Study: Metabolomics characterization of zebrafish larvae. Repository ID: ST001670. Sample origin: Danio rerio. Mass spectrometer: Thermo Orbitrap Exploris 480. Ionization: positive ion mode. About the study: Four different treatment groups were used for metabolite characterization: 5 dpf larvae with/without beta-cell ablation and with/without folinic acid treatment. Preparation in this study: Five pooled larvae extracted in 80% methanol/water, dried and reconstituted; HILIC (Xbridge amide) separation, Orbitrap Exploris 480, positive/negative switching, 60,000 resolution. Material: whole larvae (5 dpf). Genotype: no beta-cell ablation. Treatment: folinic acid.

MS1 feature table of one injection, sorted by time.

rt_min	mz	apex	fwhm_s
6.01	793.596	3.2e5	35
6.01	718.595	2.1e5	14
6.01	824.611	1.3e5	20
6.01	771.573	9.5e4	17
6.02	744.554	7.4e5	31
6.02	748.528	5.8e5	35
6.02	89.843	2.8e5	17
6.02	92.510	2.2e5	24
6.02	84.948	1.1e5	8
6.02	92.622	1.1e5	20
6.02	84.286	8.9e4	21
6.02	890.639	8.3e4	19
6.02	329.080	7.9e4	25
6.03	82.053	7.5e5	31
6.03	731.606	1.6e5	16
6.05	792.589	6.4e5	33
6.05	795.572	5.1e5	41
6.05	707.543	4.7e5	30
6.05	767.578	2.7e5	31
6.05	807.673	1.8e5	27
6.05	201.645	1.2e5	39
6.05	245.095	1.1e5	12
6.05	749.618	8.9e4	8
6.06	864.623	6.7e5	20
6.06	770.569	2.0e5	34
6.07	749.531	2.5e5	33
6.09	865.626	4.0e5	22
6.09	722.512	3.1e5	34
6.09	346.332	1.4e5	33
6.09	701.576	8.4e4	37
6.10	276.126	4.2e5	9
6.10	225.118	1.3e5	11
6.13	806.669	3.9e5	50
6.13	866.625	1.9e5	29
6.13	700.572	1.9e5	28
6.13	750.537	1.7e5	26
6.13	274.201	1.4e5	12
6.13	92.622	8.8e4	10
6.14	828.552	6.1e5	16
6.14	202.071	2.4e5	19
